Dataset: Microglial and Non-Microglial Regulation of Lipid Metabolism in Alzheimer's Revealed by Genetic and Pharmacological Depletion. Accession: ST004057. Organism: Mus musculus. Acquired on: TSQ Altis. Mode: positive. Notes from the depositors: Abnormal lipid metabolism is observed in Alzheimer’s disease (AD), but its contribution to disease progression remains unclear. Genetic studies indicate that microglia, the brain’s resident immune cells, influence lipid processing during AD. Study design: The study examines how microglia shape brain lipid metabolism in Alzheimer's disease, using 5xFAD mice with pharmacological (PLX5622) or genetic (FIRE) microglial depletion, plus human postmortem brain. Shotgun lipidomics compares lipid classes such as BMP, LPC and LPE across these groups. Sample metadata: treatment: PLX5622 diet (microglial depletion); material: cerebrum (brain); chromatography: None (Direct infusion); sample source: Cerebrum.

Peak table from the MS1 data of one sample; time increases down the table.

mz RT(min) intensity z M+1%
661.1 0.45 2.1e5 - -
619.1 0.45 2.0e5 - -
940.4 0.45 2.0e5 - -
981.4 0.45 1.9e5 - -
872.2 0.47 2.9e5 - -
937.2 0.47 2.2e5 - -
975.2 0.47 2.1e5 - -
868.2 0.48 2.7e5 - -
882.3 0.48 2.6e5 - -
979.5 0.48 2.4e5 - -
961.5 0.48 2.3e5 - -
946.9 0.48 2.1e5 - -
998.1 0.48 2.1e5 - -
988.9 0.48 2.0e5 - -
622.1 0.48 2.0e5 - -
607.3 0.48 1.5e5 - -
685.0 0.48 1.2e5 - -
860.0 0.49 2.8e5 - -
714.3 0.49 2.6e5 - -
932.3 0.49 2.3e5 - -
905.0 0.49 2.2e5 - -
929.2 0.49 2.1e5 - -
957.9 0.49 2.1e5 - -
963.3 0.49 2.1e5 - -
890.2 0.51 2.4e5 - -
975.5 0.51 2.0e5 - -
719.0 0.52 3.0e5 - -
652.5 0.52 2.5e5 - -
995.9 0.52 2.1e5 - -
983.1 0.52 1.7e5 - -
642.6 0.52 1.7e5 - -
690.2 0.53 3.5e5 - -
918.5 0.53 2.4e5 - -
869.2 0.53 2.4e5 - -
624.8 0.53 2.0e5 - -
985.1 0.53 1.9e5 - -
645.0 0.53 1.8e5 - -
686.1 0.53 1.8e5 - -
977.4 0.53 1.7e5 - -
825.3 0.55 3.6e5 - -
862.2 0.55 3.4e5 - -
689.8 0.55 2.4e5 - -
881.4 0.55 2.3e5 - -
928.2 0.55 2.2e5 - -
984.7 0.55 2.0e5 - -
944.3 0.55 1.9e5 - -
978.3 0.55 1.9e5 - -
958.1 0.55 1.8e5 - -
913.6 0.56 5.6e5 - -
898.7 0.56 3.9e5 - -
941.5 0.56 2.7e5 - -
939.4 0.56 2.6e5 - -
935.6 0.56 2.3e5 - -
874.0 0.56 2.2e5 - -
891.3 0.56 2.0e5 - -
965.3 0.56 1.9e5 - -
886.1 0.56 1.9e5 - -
961.9 0.56 1.7e5 - -
827.8 0.57 3.9e5 - -
925.0 0.57 2.2e5 - -
983.7 0.57 2.0e5 - -
678.6 0.57 1.7e5 - -
953.9 0.59 2.6e5 - -
967.1 0.59 2.6e5 - -
936.5 0.59 2.4e5 - -
877.9 0.59 2.4e5 - -
889.2 0.59 2.2e5 - -
665.9 0.59 1.5e5 - -
969.9 0.60 2.7e5 - -
965.7 0.60 2.2e5 - -
924.1 0.60 2.0e5 - -
912.4 0.61 2.6e5 - -
890.3 0.61 2.5e5 - -
677.8 0.61 2.3e5 - -
948.8 0.61 2.3e5 - -
988.5 0.61 2.2e5 - -
986.1 0.61 2.1e5 - -
613.9 0.61 2.1e5 - -
880.0 0.61 1.6e5 - -
665.0 0.61 1.6e5 - -
632.0 0.61 1.5e5 - -
638.7 0.61 1.1e5 - -
885.6 0.63 3.3e5 - -
904.6 0.63 2.9e5 - -
892.5 0.63 2.8e5 - -
613.5 0.63 2.5e5 - -
945.8 0.63 2.5e5 - -
943.6 0.63 2.4e5 - -
648.0 0.63 2.3e5 - -
951.8 0.63 2.1e5 - -
671.4 0.63 2.0e5 - -
940.6 0.64 2.7e5 1 79
918.9 0.64 2.3e5 - -
975.9 0.64 1.9e5 - -
907.2 0.64 1.7e5 - -
915.2 0.65 2.7e5 - -
967.7 0.65 2.3e5 - -
952.2 0.65 2.1e5 - -
994.7 0.65 1.9e5 - -
825.5 0.67 4.1e5 - -
